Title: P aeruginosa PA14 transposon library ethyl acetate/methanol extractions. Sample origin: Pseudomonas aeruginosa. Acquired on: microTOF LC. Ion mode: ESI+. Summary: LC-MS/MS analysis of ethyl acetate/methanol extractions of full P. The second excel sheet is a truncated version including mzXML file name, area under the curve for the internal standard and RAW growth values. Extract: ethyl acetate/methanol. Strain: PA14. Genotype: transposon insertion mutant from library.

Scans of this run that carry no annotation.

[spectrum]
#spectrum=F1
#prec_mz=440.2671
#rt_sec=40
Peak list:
[101.066, 12]
[120.089, 10]
[130.055, 13]
[147.076, 22]
[163.096, 10]
[169.137, 19]
[170.138, 13]
[185.172, 13]
[197.128, 19]
[203.101, 11]
[211.141, 6]
[213.086, 11]
[226.121, 12]
[227.103, 10]
[230.114, 41]
[236.094, 11]
[244.031, 5]
[244.129, 100]
[245.141, 8]
[275.920, 13]
[302.026, 9]
[329.173, 7]
[368.160, 8]

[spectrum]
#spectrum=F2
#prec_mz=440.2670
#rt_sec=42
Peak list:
[70.066, 4]
[98.064, 4]
[129.102, 4]
[130.051, 11]
[138.095, 5]
[147.079, 22]
[148.082, 10]
[169.138, 17]
[170.146, 5]
[185.093, 6]
[203.115, 6]
[212.096, 3]
[213.091, 3]
[213.156, 4]
[215.133, 7]
[227.111, 5]
[229.153, 9]
[230.119, 11]
[244.133, 100]
[245.132, 4]
[246.130, 3]
[250.126, 5]
[254.144, 4]
[279.148, 3]
[292.117, 5]
[329.161, 3]
[340.027, 5]
[344.212, 5]

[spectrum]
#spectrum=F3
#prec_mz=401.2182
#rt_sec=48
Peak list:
[70.066, 34]
[84.085, 10]
[96.938, 5]
[127.093, 9]
[155.084, 40]
[157.096, 10]
[159.083, 15]
[164.082, 10]
[167.084, 10]
[169.133, 6]
[170.046, 14]
[185.102, 7]
[187.076, 8]
[188.071, 6]
[197.110, 5]
[205.080, 26]
[206.096, 6]
[209.072, 9]
[211.123, 7]
[215.143, 5]
[221.101, 10]
[258.132, 8]
[268.161, 8]
[287.041, 6]
[302.136, 100]
[303.130, 18]
[315.193, 7]

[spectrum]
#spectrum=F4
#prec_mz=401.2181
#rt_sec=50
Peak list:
[70.066, 8]
[84.079, 7]
[127.089, 7]
[140.065, 5]
[148.058, 8]
[155.088, 6]
[159.080, 5]
[163.095, 6]
[169.133, 4]
[170.046, 6]
[176.117, 5]
[184.106, 6]
[187.110, 9]
[205.083, 21]
[213.016, 6]
[221.092, 4]
[232.038, 7]
[235.116, 8]
[243.139, 5]
[270.116, 5]
[284.135, 6]
[302.137, 100]
[303.139, 11]
[323.118, 4]

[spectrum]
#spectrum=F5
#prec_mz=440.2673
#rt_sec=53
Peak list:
[98.064, 10]
[129.101, 8]
[130.052, 10]
[134.095, 8]
[136.083, 9]
[146.056, 10]
[147.074, 61]
[153.197, 9]
[155.112, 11]
[169.135, 25]
[184.114, 9]
[197.146, 10]
[203.097, 8]
[208.105, 7]
[213.105, 6]
[215.142, 8]
[226.133, 6]
[227.107, 10]
[228.093, 7]
[230.114, 44]
[231.116, 6]
[244.130, 100]
[245.145, 5]
[251.114, 7]
[265.059, 9]
[312.032, 9]
[329.187, 6]
[390.263, 7]

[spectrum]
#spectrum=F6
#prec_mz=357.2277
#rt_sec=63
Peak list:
[70.068, 5]
[84.079, 4]
[86.097, 23]
[98.064, 7]
[99.108, 4]
[102.055, 4]
[130.049, 15]
[131.086, 5]
[147.079, 29]
[167.150, 7]
[191.090, 5]
[195.102, 4]
[199.111, 4]
[211.151, 7]
[227.106, 15]
[231.155, 6]
[244.134, 100]
[244.267, 2]
[245.131, 21]
[246.135, 3]
[247.125, 4]
[266.091, 4]
[270.117, 4]
[271.165, 3]
[313.148, 3]
[349.293, 3]

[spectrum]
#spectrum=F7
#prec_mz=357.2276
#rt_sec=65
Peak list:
[70.068, 6]
[72.084, 5]
[84.044, 14]
[86.101, 12]
[129.104, 6]
[130.054, 14]
[132.007, 5]
[143.182, 6]
[147.077, 100]
[148.079, 9]
[167.150, 4]
[169.092, 5]
[171.054, 4]
[181.135, 5]
[185.167, 7]
[187.111, 4]
[198.127, 4]
[199.116, 5]
[199.957, 5]
[212.106, 5]
[225.090, 4]
[227.102, 20]
[235.038, 5]
[243.997, 6]
[244.130, 89]
[245.133, 8]
[273.058, 7]
[321.185, 5]

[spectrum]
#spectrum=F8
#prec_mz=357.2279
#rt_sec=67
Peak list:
[70.063, 11]
[84.050, 7]
[84.964, 5]
[86.099, 18]
[101.072, 5]
[115.079, 10]
[116.072, 4]
[125.064, 4]
[126.092, 6]
[130.053, 13]
[137.116, 6]
[147.078, 61]
[148.079, 7]
[168.090, 8]
[182.114, 4]
[183.151, 6]
[184.149, 4]
[185.156, 6]
[210.096, 4]
[211.116, 12]
[227.110, 9]
[228.103, 6]
[229.154, 7]
[241.136, 5]
[244.131, 100]
[245.130, 29]
[266.067, 7]
[338.149, 5]

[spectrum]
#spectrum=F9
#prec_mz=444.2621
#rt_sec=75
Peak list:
[70.069, 11]
[86.095, 11]
[140.075, 13]
[141.077, 13]
[148.081, 7]
[153.040, 7]
[153.142, 10]
[154.090, 8]
[167.075, 8]
[173.135, 8]
[185.106, 32]
[188.071, 8]
[194.115, 7]
[196.055, 7]
[201.096, 7]
[202.113, 17]
[212.102, 13]
[213.093, 37]
[215.139, 45]
[227.093, 7]
[230.117, 100]
[231.117, 11]
[233.068, 7]
[244.132, 46]
[264.147, 8]
[318.744, 7]
[332.209, 10]
[439.177, 8]

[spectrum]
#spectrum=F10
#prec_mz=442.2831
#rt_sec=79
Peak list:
[84.050, 5]
[86.101, 7]
[127.089, 8]
[137.078, 7]
[140.068, 4]
[147.075, 6]
[169.141, 6]
[173.130, 5]
[185.166, 6]
[188.075, 5]
[195.075, 6]
[197.128, 7]
[209.080, 7]
[213.087, 27]
[215.142, 6]
[220.112, 5]
[226.109, 7]
[228.102, 5]
[230.118, 100]
[231.113, 6]
[234.129, 6]
[244.130, 12]
[245.140, 5]
[250.054, 9]
[314.134, 9]

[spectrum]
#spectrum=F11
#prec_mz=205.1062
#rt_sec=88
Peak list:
[91.056, 31]
[115.056, 33]
[116.060, 6]
[117.061, 31]
[118.068, 75]
[119.068, 9]
[129.051, 5]
[130.068, 28]
[131.071, 7]
[132.084, 14]
[133.086, 5]
[141.062, 5]
[142.063, 41]
[143.073, 58]
[144.081, 29]
[145.080, 7]
[146.062, 100]
[147.063, 30]
[159.093, 15]
[160.082, 17]
[170.058, 31]
[178.059, 5]
[188.075, 11]
[190.078, 6]

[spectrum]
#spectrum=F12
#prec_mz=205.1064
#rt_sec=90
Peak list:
[91.057, 18]
[92.062, 5]
[95.052, 5]
[115.057, 39]
[116.062, 10]
[117.061, 36]
[118.068, 64]
[119.069, 18]
[125.007, 5]
[128.054, 6]
[130.068, 34]
[132.084, 34]
[140.050, 12]
[141.062, 5]
[142.067, 13]
[143.074, 60]
[144.084, 46]
[145.080, 8]
[146.062, 100]
[147.063, 15]
[159.094, 20]
[160.078, 5]
[170.063, 29]
[171.062, 16]
[188.072, 9]
[189.077, 10]

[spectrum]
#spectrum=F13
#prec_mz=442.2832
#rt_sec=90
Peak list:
[70.066, 11]
[72.081, 16]
[86.095, 11]
[102.055, 13]
[116.072, 12]
[130.052, 14]
[132.080, 13]
[133.064, 17]
[147.075, 23]
[171.078, 14]
[173.085, 11]
[185.168, 38]
[188.069, 9]
[189.069, 7]
[201.076, 7]
[213.087, 31]
[214.101, 8]
[227.079, 8]
[230.113, 100]
[232.115, 7]
[233.074, 5]
[244.128, 27]
[245.131, 10]
[369.911, 8]
[390.125, 9]

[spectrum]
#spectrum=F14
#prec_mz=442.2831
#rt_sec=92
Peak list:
[70.070, 7]
[86.098, 9]
[98.051, 6]
[116.079, 5]
[133.064, 5]
[144.030, 7]
[147.078, 14]
[170.054, 5]
[171.078, 7]
[173.131, 18]
[181.100, 6]
[185.161, 15]
[210.087, 5]
[213.088, 31]
[213.166, 13]
[214.097, 5]
[215.086, 8]
[227.123, 6]
[230.116, 100]
[231.111, 15]
[244.135, 18]
[268.213, 6]
[290.072, 9]
[340.114, 6]
[365.169, 4]

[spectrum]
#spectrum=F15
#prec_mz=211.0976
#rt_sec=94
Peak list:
[84.964, 5]
[168.068, 100]
[169.089, 14]
[182.081, 13]
[183.086, 27]
[196.064, 38]
[197.067, 11]

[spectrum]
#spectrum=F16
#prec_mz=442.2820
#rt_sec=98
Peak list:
[70.072, 3]
[72.081, 3]
[84.044, 2]
[86.099, 11]
[133.064, 3]
[147.081, 11]
[171.078, 3]
[183.151, 3]
[185.165, 16]
[187.145, 2]
[197.130, 6]
[201.134, 3]
[213.085, 23]
[213.156, 4]
[214.092, 5]
[227.103, 5]
[229.148, 3]
[230.032, 2]
[230.116, 100]
[231.118, 4]
[233.067, 11]
[244.134, 18]
[245.151, 2]
[326.173, 3]
[329.176, 5]
[360.205, 2]
[386.909, 3]
[418.066, 3]

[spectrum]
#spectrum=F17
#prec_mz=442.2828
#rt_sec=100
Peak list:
[70.065, 4]
[72.086, 3]
[86.099, 12]
[130.050, 3]
[133.060, 3]
[141.112, 2]
[147.080, 4]
[151.090, 2]
[158.095, 2]
[167.083, 3]
[169.131, 6]
[173.127, 5]
[183.136, 2]
[185.167, 9]
[186.171, 3]
[195.119, 2]
[197.123, 3]
[213.088, 19]
[214.090, 2]
[227.104, 2]
[229.152, 2]
[230.114, 100]
[231.122, 3]
[233.072, 4]
[244.129, 14]
[266.118, 2]
[380.216, 2]
[382.095, 2]

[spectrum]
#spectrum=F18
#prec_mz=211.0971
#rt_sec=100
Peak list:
[70.071, 2]
[86.101, 4]
[108.867, 5]
[115.058, 3]
[140.049, 2]
[142.051, 4]
[146.102, 4]
[167.069, 4]
[168.069, 100]
[169.072, 13]
[174.976, 3]
[179.057, 10]
[181.079, 4]
[182.081, 4]
[183.092, 54]
[184.093, 3]
[191.089, 5]
[193.076, 5]
[194.096, 3]
[195.128, 3]
[196.064, 77]
[197.070, 11]

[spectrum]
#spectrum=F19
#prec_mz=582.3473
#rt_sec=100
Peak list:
[84.082, 13]
[129.105, 98]
[169.132, 9]
[181.134, 9]
[187.075, 8]
[207.067, 9]
[212.123, 12]
[215.142, 100]
[217.141, 12]
[231.106, 13]
[239.159, 15]
[241.138, 10]
[269.133, 9]
[286.154, 8]
[301.150, 11]
[302.131, 9]
[308.226, 15]
[316.120, 11]
[337.182, 8]
[343.233, 14]
[351.163, 31]
[361.196, 10]
[368.188, 18]
[369.198, 10]
[465.238, 21]
[482.960, 12]
[526.233, 10]
[536.311, 14]

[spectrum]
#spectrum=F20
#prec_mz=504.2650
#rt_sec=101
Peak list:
[70.066, 13]
[148.019, 10]
[154.113, 11]
[155.120, 11]
[157.095, 9]
[159.082, 11]
[171.078, 20]
[187.108, 19]
[188.111, 18]
[189.083, 12]
[198.124, 14]
[217.081, 11]
[218.078, 16]
[225.099, 12]
[227.102, 12]
[233.132, 18]
[235.135, 9]
[243.138, 12]
[244.131, 100]
[245.129, 13]
[254.153, 9]
[260.101, 13]
[262.058, 10]
[268.129, 9]
[322.063, 11]
[354.156, 10]
[357.077, 14]
[408.206, 9]

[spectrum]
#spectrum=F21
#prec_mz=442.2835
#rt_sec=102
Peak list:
[70.067, 11]
[86.098, 8]
[102.061, 2]
[116.042, 2]
[130.047, 2]
[133.062, 4]
[134.070, 2]
[147.078, 4]
[148.074, 2]
[169.134, 4]
[171.053, 2]
[173.132, 6]
[183.155, 2]
[185.167, 11]
[198.131, 2]
[201.121, 3]
[213.091, 31]
[214.100, 3]
[227.105, 3]
[230.115, 100]
[231.122, 9]
[233.067, 10]
[244.131, 23]
[245.134, 2]
[247.047, 2]
[326.172, 2]
[329.188, 2]
[357.126, 2]

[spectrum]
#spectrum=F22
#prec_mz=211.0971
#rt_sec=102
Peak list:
[73.064, 2]
[91.055, 4]
[118.051, 1]
[138.125, 2]
[140.053, 1]
[142.055, 2]
[143.073, 2]
[144.068, 2]
[152.048, 1]
[154.082, 2]
[156.066, 1]
[157.071, 1]
[166.065, 3]
[167.059, 3]
[168.071, 100]
[169.074, 19]
[179.064, 2]
[181.077, 5]
[182.078, 3]
[183.093, 43]
[184.095, 2]
[185.101, 1]
[192.063, 4]
[193.071, 3]
[194.070, 2]
[196.063, 64]
[197.068, 7]
[209.070, 2]

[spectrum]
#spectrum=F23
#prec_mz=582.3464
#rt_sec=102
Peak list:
[84.076, 18]
[129.100, 58]
[130.101, 9]
[151.059, 9]
[168.082, 11]
[180.099, 8]
[195.076, 9]
[208.138, 7]
[215.138, 100]
[216.149, 7]
[227.097, 12]
[240.130, 36]
[241.145, 11]
[242.145, 7]
[244.163, 8]
[245.110, 8]
[246.179, 7]
[290.191, 7]
[314.129, 12]
[325.258, 10]
[343.233, 27]
[351.179, 15]
[352.174, 7]
[367.166, 7]
[380.130, 8]
[465.246, 26]
[484.249, 8]
[564.316, 9]

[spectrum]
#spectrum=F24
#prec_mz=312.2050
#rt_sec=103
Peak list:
[70.071, 14]
[72.084, 10]
[116.070, 16]
[117.083, 7]
[158.039, 7]
[169.133, 10]
[191.072, 8]
[196.076, 9]
[197.047, 8]
[197.128, 7]
[211.002, 5]
[213.126, 100]
[214.123, 8]
[221.233, 6]
[227.106, 10]
[247.130, 8]

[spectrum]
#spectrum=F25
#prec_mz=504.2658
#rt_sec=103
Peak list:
[86.060, 8]
[147.081, 12]
[148.054, 10]
[150.066, 7]
[157.079, 5]
[183.112, 12]
[184.080, 5]
[197.137, 8]
[198.086, 5]
[200.047, 4]
[205.081, 8]
[206.068, 5]
[215.151, 5]
[226.133, 5]
[227.107, 7]
[233.129, 11]
[244.129, 100]
[245.130, 6]
[261.130, 10]
[289.139, 5]
[294.113, 5]
[301.172, 5]
[309.152, 5]
[340.120, 4]
[350.126, 8]
[358.174, 5]
[446.231, 8]
[456.209, 5]

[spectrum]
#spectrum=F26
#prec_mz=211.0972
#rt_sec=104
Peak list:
[85.081, 2]
[117.063, 2]
[118.051, 2]
[120.054, 2]
[123.097, 2]
[128.068, 2]
[130.081, 2]
[130.846, 2]
[131.057, 2]
[133.152, 2]
[138.133, 2]
[142.056, 2]
[156.083, 3]
[166.853, 2]
[167.058, 3]
[168.071, 100]
[169.072, 9]
[170.063, 2]
[173.069, 2]
[179.065, 2]
[181.079, 7]
[182.090, 4]
[183.093, 41]
[184.095, 8]
[192.076, 3]
[194.089, 1]
[196.063, 59]
[197.071, 10]

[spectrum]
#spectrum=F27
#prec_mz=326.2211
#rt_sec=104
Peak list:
[70.069, 8]
[84.044, 7]
[86.096, 11]
[110.075, 4]
[116.075, 13]
[152.103, 5]
[166.064, 7]
[169.133, 5]
[180.047, 11]
[183.144, 11]
[187.076, 8]
[190.096, 6]
[195.156, 5]
[197.119, 6]
[199.111, 4]
[205.192, 9]
[210.078, 4]
[212.973, 7]
[213.126, 100]
[214.131, 9]
[215.143, 7]
[217.158, 6]
[220.070, 5]
[222.126, 4]
[229.156, 4]
[261.059, 4]
[289.107, 4]
[319.223, 6]

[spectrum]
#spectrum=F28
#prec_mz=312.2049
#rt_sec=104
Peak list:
[70.067, 13]
[84.050, 6]
[98.064, 5]
[99.064, 6]
[110.075, 13]
[116.074, 17]
[126.056, 6]
[152.111, 6]
[169.136, 26]
[203.097, 5]
[213.124, 100]
[214.127, 16]
[215.152, 6]
[240.109, 6]
[243.050, 7]
[244.164, 5]

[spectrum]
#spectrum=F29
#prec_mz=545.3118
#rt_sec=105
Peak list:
[153.112, 9]
[157.072, 18]
[158.096, 9]
[171.117, 11]
[181.097, 10]
[195.082, 21]
[199.106, 9]
[202.121, 12]
[203.107, 71]
[212.097, 8]
[213.088, 15]
[215.138, 85]
[227.065, 11]
[230.118, 100]
[244.134, 12]
[268.099, 8]
[269.123, 8]
[270.222, 8]
[285.154, 13]
[298.174, 20]
[310.106, 10]
[313.155, 9]
[314.142, 13]
[316.200, 18]
[331.164, 26]
[334.666, 10]
[360.157, 9]
[452.136, 17]

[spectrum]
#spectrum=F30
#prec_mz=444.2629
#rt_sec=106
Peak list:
[70.069, 9]
[86.100, 11]
[87.098, 3]
[101.072, 2]
[115.086, 4]
[116.075, 3]
[130.051, 8]
[133.064, 2]
[147.078, 29]
[148.077, 2]
[169.135, 8]
[173.131, 25]
[174.118, 3]
[185.166, 5]
[197.131, 9]
[213.097, 6]
[226.126, 4]
[227.102, 19]
[228.107, 4]
[229.159, 2]
[230.115, 43]
[231.120, 5]
[244.131, 100]
[245.135, 7]
[301.140, 2]
[322.054, 2]
[326.165, 2]
[329.175, 3]

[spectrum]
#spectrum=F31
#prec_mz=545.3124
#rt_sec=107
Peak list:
[119.083, 15]
[141.070, 5]
[171.113, 8]
[178.051, 5]
[181.096, 8]
[185.092, 5]
[186.092, 5]
[195.082, 9]
[199.107, 8]
[202.123, 8]
[203.102, 12]
[212.101, 9]
[213.088, 10]
[215.140, 100]
[216.140, 8]
[224.135, 5]
[230.115, 88]
[285.145, 10]
[287.135, 7]
[298.180, 9]
[299.177, 4]
[313.152, 9]
[314.142, 5]
[316.191, 29]
[317.195, 8]
[331.158, 17]
[332.165, 6]
[408.236, 5]

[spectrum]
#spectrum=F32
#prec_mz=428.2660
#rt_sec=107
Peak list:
[86.096, 8]
[87.101, 10]
[110.075, 10]
[116.072, 6]
[130.045, 5]
[146.064, 5]
[147.077, 16]
[148.113, 6]
[157.134, 8]
[167.051, 6]
[173.136, 6]
[183.104, 6]
[185.154, 5]
[192.043, 5]
[217.123, 18]
[227.111, 18]
[244.130, 100]
[245.138, 13]
[250.096, 6]
[252.075, 6]
[255.049, 5]
[278.201, 6]
[302.115, 5]
[314.176, 9]
[315.182, 5]
[344.177, 8]
[366.133, 6]
[372.195, 6]

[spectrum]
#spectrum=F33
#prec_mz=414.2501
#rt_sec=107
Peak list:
[70.066, 5]
[84.042, 4]
[112.090, 6]
[117.077, 5]
[130.055, 9]
[143.117, 11]
[147.078, 36]
[158.136, 5]
[169.100, 6]
[175.137, 6]
[182.131, 4]
[185.085, 4]
[194.097, 6]
[198.123, 6]
[203.106, 8]
[213.123, 33]
[214.125, 15]
[227.101, 9]
[230.129, 4]
[244.131, 100]
[245.132, 10]
[253.129, 6]
[271.207, 5]
[273.817, 5]
[274.186, 4]
[279.180, 6]
[311.110, 4]
[312.089, 5]

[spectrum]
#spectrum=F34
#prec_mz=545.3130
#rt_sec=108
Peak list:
[119.086, 9]
[120.089, 4]
[171.111, 5]
[178.049, 10]
[181.097, 4]
[185.095, 5]
[195.076, 12]
[199.112, 10]
[202.121, 7]
[212.111, 5]
[213.095, 7]
[215.141, 100]
[216.142, 10]
[230.116, 67]
[231.114, 3]
[244.127, 4]
[252.102, 5]
[269.128, 3]
[270.111, 4]
[285.160, 6]
[286.155, 3]
[298.176, 5]
[313.159, 3]
[314.144, 3]
[316.187, 28]
[317.188, 4]
[331.159, 16]
[432.259, 3]

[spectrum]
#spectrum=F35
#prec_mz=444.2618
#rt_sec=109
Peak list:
[70.068, 18]
[84.050, 6]
[86.101, 10]
[116.076, 5]
[120.054, 5]
[122.067, 5]
[128.075, 6]
[130.052, 10]
[147.080, 9]
[169.138, 44]
[170.137, 13]
[173.125, 19]
[197.132, 18]
[198.126, 6]
[209.092, 6]
[212.105, 8]
[213.121, 12]
[227.104, 13]
[229.157, 6]
[230.117, 18]
[231.112, 9]
[244.129, 100]
[245.128, 13]
[267.077, 5]
[309.156, 5]
[312.100, 5]
[326.178, 10]
[374.164, 5]

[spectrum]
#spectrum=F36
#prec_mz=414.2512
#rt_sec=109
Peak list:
[73.086, 4]
[86.099, 9]
[116.072, 5]
[129.101, 3]
[131.050, 3]
[134.029, 3]
[140.027, 3]
[143.120, 17]
[147.078, 39]
[171.133, 4]
[172.155, 4]
[195.102, 4]
[198.132, 5]
[212.115, 3]
[213.123, 42]
[214.125, 5]
[215.140, 4]
[220.107, 3]
[227.105, 20]
[229.153, 5]
[239.150, 3]
[242.121, 3]
[244.133, 100]
[245.134, 6]
[260.081, 3]
[357.223, 3]
[364.134, 3]
[402.189, 3]

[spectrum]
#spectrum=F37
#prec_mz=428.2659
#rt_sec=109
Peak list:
[86.098, 10]
[115.044, 5]
[120.082, 6]
[130.053, 23]
[136.073, 4]
[147.078, 29]
[157.136, 5]
[158.139, 5]
[169.086, 5]
[183.148, 15]
[185.155, 5]
[186.131, 5]
[187.110, 4]
[194.133, 4]
[198.134, 5]
[201.064, 6]
[215.138, 4]
[217.116, 16]
[218.116, 7]
[219.087, 4]
[227.104, 15]
[244.130, 100]
[245.123, 5]
[246.139, 4]
[257.085, 5]
[307.098, 4]
[314.173, 11]
[421.278, 4]

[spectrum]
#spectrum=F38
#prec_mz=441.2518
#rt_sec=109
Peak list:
[70.071, 33]
[86.101, 14]
[115.092, 9]
[116.072, 18]
[147.081, 9]
[154.079, 10]
[169.135, 100]
[170.140, 9]
[181.091, 12]
[185.094, 15]
[185.168, 15]
[197.129, 63]
[200.146, 14]
[212.105, 17]
[213.122, 26]
[222.126, 9]
[227.107, 35]
[229.147, 13]
[230.117, 46]
[231.106, 16]
[243.129, 9]
[244.135, 78]
[264.126, 10]
[302.083, 8]
[326.199, 14]
[337.668, 13]
[378.169, 8]
[423.248, 10]

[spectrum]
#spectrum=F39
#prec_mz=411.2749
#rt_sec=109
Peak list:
[70.063, 5]
[86.095, 8]
[106.053, 5]
[112.110, 5]
[115.092, 5]
[116.072, 10]
[129.101, 6]
[130.049, 12]
[136.082, 13]
[143.126, 6]
[147.078, 27]
[186.100, 6]
[197.133, 5]
[200.146, 7]
[212.096, 9]
[213.125, 100]
[214.138, 6]
[227.107, 9]
[235.101, 6]
[241.096, 11]
[244.044, 5]
[244.132, 78]
[245.130, 9]
[263.133, 7]
[297.149, 5]
[348.185, 5]
[408.206, 5]
[409.237, 5]

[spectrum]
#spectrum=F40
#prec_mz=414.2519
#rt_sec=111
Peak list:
[70.069, 6]
[72.087, 2]
[86.098, 6]
[87.098, 2]
[101.075, 3]
[115.085, 2]
[116.071, 4]
[117.077, 2]
[130.054, 9]
[143.117, 12]
[144.125, 2]
[147.077, 56]
[148.079, 5]
[156.075, 3]
[197.131, 2]
[198.128, 3]
[199.102, 2]
[213.124, 14]
[214.134, 2]
[215.148, 2]
[226.124, 3]
[227.103, 11]
[229.149, 3]
[236.790, 2]
[244.131, 100]
[245.133, 12]
[246.130, 2]
[304.167, 3]

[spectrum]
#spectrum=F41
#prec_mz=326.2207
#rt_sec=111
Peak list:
[70.069, 7]
[86.099, 10]
[98.064, 7]
[110.075, 6]
[116.074, 10]
[117.077, 5]
[118.093, 4]
[125.071, 5]
[146.029, 8]
[166.072, 5]
[168.099, 5]
[172.047, 5]
[173.135, 5]
[179.124, 5]
[183.152, 14]
[184.158, 6]
[190.038, 15]
[193.113, 5]
[211.141, 5]
[213.124, 100]
[214.127, 20]
[223.058, 5]
[225.090, 6]
[229.154, 27]
[244.171, 6]
[249.149, 5]
[255.125, 6]
[308.205, 7]

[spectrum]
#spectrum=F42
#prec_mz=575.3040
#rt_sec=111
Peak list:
[120.083, 44]
[195.111, 12]
[198.128, 12]
[215.167, 8]
[216.100, 15]
[217.135, 81]
[218.136, 9]
[226.126, 31]
[227.109, 8]
[229.148, 12]
[234.111, 17]
[244.125, 28]
[245.130, 60]
[246.128, 13]
[274.091, 9]
[314.126, 13]
[331.163, 38]
[332.170, 7]
[337.997, 7]
[341.176, 10]
[342.178, 22]
[351.703, 7]
[356.187, 9]
[359.153, 9]
[428.212, 100]
[429.215, 25]
[430.217, 11]
[467.704, 7]

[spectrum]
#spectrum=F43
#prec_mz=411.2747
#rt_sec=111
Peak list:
[70.066, 11]
[72.087, 12]
[97.995, 3]
[116.073, 21]
[127.096, 4]
[130.053, 19]
[143.116, 6]
[147.078, 19]
[156.077, 8]
[158.096, 6]
[168.078, 4]
[171.152, 11]
[181.114, 3]
[198.125, 5]
[199.069, 4]
[199.140, 3]
[211.098, 5]
[213.123, 100]
[214.128, 8]
[215.129, 8]
[227.112, 9]
[228.111, 4]
[244.131, 85]
[245.141, 7]
[275.115, 6]
[289.714, 6]
[300.101, 4]
[359.201, 5]

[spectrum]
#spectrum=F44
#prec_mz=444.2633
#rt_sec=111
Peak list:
[70.068, 21]
[112.090, 11]
[116.038, 9]
[129.109, 21]
[130.052, 19]
[147.079, 36]
[173.128, 49]
[183.070, 10]
[185.091, 21]
[185.163, 17]
[198.126, 13]
[212.101, 9]
[213.125, 22]
[214.069, 10]
[217.116, 8]
[227.103, 21]
[230.118, 56]
[231.102, 74]
[232.110, 12]
[234.149, 10]
[244.134, 100]
[245.128, 24]
[261.126, 10]
[279.147, 10]
[326.189, 15]
[328.153, 19]
[332.175, 10]
[409.044, 10]

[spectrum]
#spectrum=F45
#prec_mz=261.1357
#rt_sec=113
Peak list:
[70.066, 17]
[91.056, 16]
[92.056, 11]
[93.055, 8]
[98.059, 33]
[107.052, 100]
[109.067, 8]
[114.055, 9]
[118.065, 19]
[120.054, 17]
[121.069, 8]
[127.089, 13]
[130.066, 9]
[136.079, 88]
[137.079, 15]
[140.095, 9]
[144.083, 11]
[147.044, 29]
[153.063, 8]
[154.075, 66]
[155.087, 47]
[156.083, 17]
[163.128, 12]
[165.063, 10]
[168.090, 10]
[175.120, 8]
[188.106, 19]
[207.113, 10]

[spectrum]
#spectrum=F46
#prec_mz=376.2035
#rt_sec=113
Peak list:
[70.066, 25]
[86.094, 15]
[116.072, 20]
[120.040, 11]
[124.082, 11]
[125.067, 11]
[131.057, 12]
[135.093, 13]
[136.077, 38]
[137.082, 12]
[153.100, 17]
[155.080, 12]
[181.094, 15]
[200.059, 12]
[227.141, 12]
[229.153, 62]
[230.154, 19]
[233.129, 100]
[234.123, 17]
[235.145, 15]
[239.137, 26]
[279.131, 18]
[294.178, 36]
[304.145, 14]
[312.190, 75]
[313.202, 16]
[328.167, 14]
[334.082, 12]

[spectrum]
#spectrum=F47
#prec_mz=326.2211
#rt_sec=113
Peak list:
[70.069, 5]
[71.073, 5]
[86.101, 10]
[116.072, 18]
[117.070, 6]
[120.082, 5]
[129.101, 5]
[137.011, 5]
[155.081, 6]
[158.096, 5]
[169.098, 7]
[170.138, 5]
[172.043, 5]
[176.066, 6]
[178.034, 5]
[183.148, 28]
[185.163, 6]
[190.029, 6]
[208.123, 5]
[210.083, 5]
[213.122, 100]
[214.129, 13]
[216.153, 5]
[217.120, 5]
[221.993, 5]
[229.154, 13]
[244.152, 5]
[275.084, 5]

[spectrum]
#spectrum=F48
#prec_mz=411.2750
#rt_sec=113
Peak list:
[72.081, 3]
[113.070, 3]
[116.070, 8]
[136.075, 2]
[143.116, 3]
[145.979, 3]
[147.077, 9]
[153.063, 2]
[168.065, 3]
[171.151, 12]
[173.160, 3]
[178.127, 2]
[199.147, 2]
[203.106, 2]
[213.125, 100]
[214.125, 18]
[215.124, 2]
[227.105, 4]
[228.112, 2]
[229.163, 7]
[238.106, 3]
[244.128, 15]
[261.125, 2]
[298.205, 2]
[312.195, 2]
[335.073, 3]
[344.177, 2]
[385.293, 2]

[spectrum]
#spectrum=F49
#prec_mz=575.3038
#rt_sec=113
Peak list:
[70.066, 10]
[86.090, 8]
[120.081, 25]
[183.104, 7]
[185.154, 7]
[195.116, 9]
[198.125, 21]
[211.113, 11]
[212.143, 11]
[213.123, 9]
[217.132, 43]
[218.138, 8]
[226.120, 24]
[228.112, 8]
[230.110, 8]
[234.115, 21]
[244.124, 9]
[245.127, 33]
[247.111, 8]
[268.088, 8]
[315.159, 8]
[331.161, 43]
[342.181, 9]
[387.322, 9]
[428.214, 100]
[429.224, 31]
[471.236, 9]
[544.745, 11]

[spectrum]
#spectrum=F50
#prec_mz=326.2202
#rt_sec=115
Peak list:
[70.069, 17]
[86.098, 9]
[98.058, 5]
[112.042, 4]
[116.074, 32]
[144.049, 5]
[146.049, 5]
[151.090, 4]
[172.045, 12]
[180.055, 4]
[183.150, 10]
[189.060, 5]
[190.034, 14]
[197.137, 6]
[209.093, 6]
[211.145, 10]
[213.124, 100]
[214.127, 22]
[222.126, 5]
[229.153, 13]
[240.146, 5]
[242.146, 5]
[249.128, 6]
[250.145, 6]
[267.118, 6]
[273.078, 5]
[278.115, 5]
[281.206, 7]

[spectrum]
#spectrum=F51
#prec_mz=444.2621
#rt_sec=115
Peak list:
[86.097, 6]
[87.106, 5]
[130.052, 8]
[147.078, 20]
[156.106, 5]
[166.055, 6]
[169.100, 6]
[173.130, 43]
[174.100, 6]
[179.124, 5]
[185.111, 7]
[198.130, 9]
[199.182, 6]
[200.097, 6]
[212.103, 7]
[213.088, 7]
[216.106, 6]
[226.119, 5]
[227.105, 35]
[227.177, 5]
[228.112, 5]
[230.108, 6]
[231.094, 11]
[233.136, 5]
[244.132, 100]
[245.125, 27]
[329.201, 5]
[392.204, 5]
